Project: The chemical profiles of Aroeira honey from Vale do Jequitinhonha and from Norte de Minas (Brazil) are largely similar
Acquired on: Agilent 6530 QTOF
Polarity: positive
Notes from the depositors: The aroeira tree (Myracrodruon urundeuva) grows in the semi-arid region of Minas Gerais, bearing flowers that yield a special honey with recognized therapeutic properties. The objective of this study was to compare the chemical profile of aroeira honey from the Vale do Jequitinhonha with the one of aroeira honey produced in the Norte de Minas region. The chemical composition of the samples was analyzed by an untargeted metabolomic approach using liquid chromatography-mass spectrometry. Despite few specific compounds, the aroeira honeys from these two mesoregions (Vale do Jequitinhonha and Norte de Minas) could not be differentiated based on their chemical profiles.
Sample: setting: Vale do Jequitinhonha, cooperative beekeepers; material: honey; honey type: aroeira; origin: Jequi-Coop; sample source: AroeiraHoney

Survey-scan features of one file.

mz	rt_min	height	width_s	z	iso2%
178.087	9.30	1.0e3	3	-	-
169.077	9.31	2.5e3	5	-	-
943.991	9.31	1.8e3	7	-	-
347.086	9.31	1.6e3	10	-	-
313.178	9.31	9.9e2	11	-	-
123.098	9.32	2.1e3	23	-	-
261.130	9.32	1.5e3	9	-	-
349.182	9.32	1.3e3	24	-	-
337.089	9.33	1.7e3	8	-	-
389.179	9.33	1.1e3	5	-	-
365.106	9.33	1.1e3	13	-	-
307.179	9.33	1.9e3	4	-	-
244.942	9.34	1.9e3	203	-	-
167.034	9.34	1.3e3	8	-	-
137.965	9.34	1.2e3	15	-	-
286.202	9.35	2.7e3	5	-	-
347.122	9.35	2.4e3	11	-	-
315.156	9.35	2.4e3	14	-	-
463.169	9.35	1.3e3	5	-	-
289.120	9.35	1.1e3	4	-	-
194.974	9.36	3.2e3	5	-	-
347.125	9.36	2.9e3	12	-	-
107.049	9.36	2.1e3	7	-	-
279.159	9.36	1.8e3	17	-	-
261.046	9.36	1.7e3	7	-	-
273.183	9.36	1.3e3	8	-	-
317.119	9.36	1.3e3	4	-	-
207.033	9.36	1.1e3	8	-	-
218.998	9.37	3.1e3	4	-	-
329.174	9.37	2.3e3	6	-	-
161.061	9.37	1.9e3	10	-	-
251.016	9.37	1.8e3	4	-	-
249.025	9.37	1.7e3	5	-	-
136.113	9.37	1.1e3	15	-	-
225.015	9.38	4.3e3	5	-	-
119.086	9.38	1.9e3	5	-	-
121.101	9.38	1.8e3	5	-	-
360.131	9.38	1.7e3	3	-	-
265.003	9.38	1.7e3	5	-	-
263.126	9.38	1.7e3	7	-	-
477.097	9.38	1.5e3	3	-	-
158.996	9.38	1.5e3	8	-	-
467.145	9.38	1.4e3	3	-	-
141.038	9.38	1.3e3	16	-	-
137.095	9.38	1.3e3	4	-	-
313.121	9.38	1.2e3	18	-	-
245.081	9.38	1.1e3	5	-	-
325.272	9.38	1.1e3	16	-	-
319.136	9.38	1.1e3	2	-	-
368.207	9.38	1.1e3	2	-	-
225.148	9.38	1.0e3	3	-	-
133.066	9.38	1.0e3	10	-	-
149.097	9.38	4.0e3	4	-	-
393.298	9.38	2.9e3	32	-	-
107.086	9.38	2.1e3	3	-	-
165.128	9.38	2.0e3	4	-	-
403.156	9.38	1.8e3	4	-	-
147.117	9.38	1.8e3	4	-	-
191.003	9.38	1.6e3	5	-	-
151.074	9.38	1.4e3	8	-	-
432.258	9.38	1.3e3	4	-	-
441.123	9.38	1.3e3	5	-	-
124.038	9.38	1.2e3	10	-	-
189.128	9.39	2.4e3	5	-	-
471.156	9.39	2.3e3	5	-	-
305.154	9.39	1.7e3	9	-	-
161.133	9.39	1.6e3	4	-	-
399.126	9.39	1.5e3	14	-	-
381.119	9.40	4.2e3	8	-	-
373.183	9.40	2.9e3	5	1	-
343.135	9.40	1.8e3	7	-	-
139.075	9.40	1.6e3	19	-	-
109.029	9.40	1.6e3	11	-	-
273.123	9.41	3.8e3	6	-	-
388.253	9.41	1.9e3	3	-	-
463.172	9.41	1.5e3	13	-	-
279.121	9.41	1.4e3	7	-	-
443.800	9.41	9.8e2	6	-	-
371.228	9.42	2.9e3	4	-	-
345.217	9.42	1.2e3	5	-	-
148.041	9.43	1.3e3	9	-	-
382.135	9.43	9.9e2	5	-	-
174.055	9.44	2.0e3	5	-	-
129.102	9.44	1.6e3	12	-	-
339.085	9.44	1.1e3	3	-	-
104.107	9.44	1.1e3	7	-	-
105.038	9.44	1.1e3	5	-	-
245.136	9.44	1.0e3	5	-	-
290.102	9.44	2.1e3	6	-	-
216.127	9.44	1.5e3	5	-	-
161.052	9.45	2.0e3	2	-	-
347.089	9.45	1.4e3	5	-	-
116.930	9.45	1.3e3	5	-	-
311.172	9.45	1.1e3	4	-	-
234.147	9.45	1.1e3	8	-	-
441.803	9.46	1.7e3	26	-	-
123.119	9.46	1.2e3	4	-	-
185.110	9.46	1.0e3	6	-	-
269.129	9.47	3.8e3	4	-	-
331.128	9.47	1.8e3	9	-	-
185.107	9.47	1.3e3	7	-	-
121.098	9.47	1.2e3	4	-	-
166.086	9.47	1.0e3	5	-	-
242.117	9.47	1.0e3	5	-	-
223.096	9.47	1.0e3	7	-	-
141.959	9.48	1.4e3	17	-	-
126.950	9.48	1.0e3	6	-	-
407.188	9.49	2.3e3	4	-	-
179.070	9.49	1.5e3	24	-	-
209.115	9.49	2.3e3	3	-	-
267.120	9.49	1.6e3	5	-	-
381.138	9.50	2.8e3	4	-	-
158.061	9.50	1.5e3	6	-	-
144.102	9.50	1.1e3	5	-	-
207.138	9.50	1.1e3	4	-	-
126.968	9.51	9.9e2	11	-	-
233.134	9.51	9.8e2	3	-	-
188.072	9.52	3.0e3	5	-	-
349.100	9.52	1.9e3	24	-	-
307.079	9.52	1.1e3	6	-	-
347.125	9.53	3.0e3	13	-	-
337.089	9.53	2.6e3	9	-	-
128.070	9.53	2.2e3	4	-	-
352.109	9.53	1.9e3	5	-	-
161.058	9.53	1.8e3	6	-	-
311.114	9.53	1.7e3	12	-	-
110.070	9.53	1.7e3	9	-	-
485.165	9.53	1.0e3	7	-	-
337.092	9.54	2.4e3	3	-	-
123.099	9.54	2.3e3	10	-	-
158.155	9.54	1.2e3	8	-	-
243.114	9.54	1.0e3	7	-	-
473.193	9.55	4.0e3	9	1	-
297.241	9.55	3.1e3	7	-	-
381.117	9.55	2.7e3	3	-	-
285.124	9.55	1.7e3	4	-	-
105.034	9.55	1.4e3	8	-	-
365.108	9.55	1.0e3	14	-	-
363.117	9.55	9.8e2	6	-	-
321.093	9.56	1.7e3	7	-	-
217.102	9.56	1.5e3	6	-	-
353.113	9.56	1.0e3	7	-	-
353.303	9.57	1.7e3	47	-	-
321.097	9.57	1.5e3	8	-	-
162.058	9.57	1.3e3	5	-	-
172.039	9.57	1.3e3	6	-	-
120.046	9.58	3.4e3	5	-	-
265.134	9.58	1.6e3	4	-	-
107.050	9.58	1.4e3	9	-	-
124.039	9.58	1.2e3	19	-	-
313.120	9.58	1.2e3	4	-	-
167.066	9.58	1.1e3	11	-	-
195.092	9.59	1.4e3	5	-	-
116.049	9.59	1.3e3	5	-	-
381.145	9.60	2.6e3	18	1	-
331.131	9.60	1.9e3	4	-	-
209.077	9.60	1.0e3	5	-	-
394.141	9.60	2.4e3	3	1	-
273.185	9.60	1.3e3	8	-	-
132.045	9.60	1.1e3	8	-	-
214.181	9.61	1.5e3	4	-	-
118.065	9.61	1.3e3	5	-	-
265.026	9.61	1.3e3	14	-	-
360.134	9.61	1.1e3	5	-	-
109.078	9.61	1.0e3	3	-	-
361.127	9.62	1.6e3	3	-	-
192.139	9.62	1.3e3	7	-	-
349.180	9.62	1.3e3	5	-	-
427.186	9.62	1.3e3	5	-	-
149.095	9.62	1.1e3	6	-	-
325.274	9.62	1.1e3	14	-	-
173.107	9.63	1.8e3	3	-	-
361.130	9.63	1.4e3	4	-	-
122.066	9.63	1.3e3	13	-	-
230.011	9.63	1.1e3	3	-	-
138.965	9.63	1.1e3	22	-	-
128.050	9.63	1.0e3	4	-	-
319.173	9.64	2.9e3	5	-	-
161.062	9.64	1.7e3	11	-	-
399.130	9.64	1.2e3	5	-	-
257.098	9.64	1.2e3	7	-	-
216.980	9.64	9.8e2	22	-	-
128.951	9.65	2.5e3	68	-	-
267.114	9.65	2.2e3	9	-	-
170.996	9.65	1.3e3	8	-	-
276.181	9.65	1.2e3	8	-	-
118.919	9.66	3.3e3	133	-	-
120.081	9.66	2.6e3	6	-	-
166.086	9.66	1.6e3	5	-	-
293.100	9.66	1.0e3	6	-	-
188.070	9.67	1.8e3	10	-	-
158.096	9.67	1.3e3	7	-	-
399.126	9.67	1.2e3	11	-	-
245.128	9.67	1.0e3	5	-	-
181.077	9.68	4.1e3	4	1	-
215.128	9.68	1.5e3	17	-	-
489.194	9.68	1.1e3	16	-	-
171.092	9.69	2.8e3	5	-	-
195.064	9.69	2.3e3	4	-	-
389.178	9.69	1.8e3	11	-	-
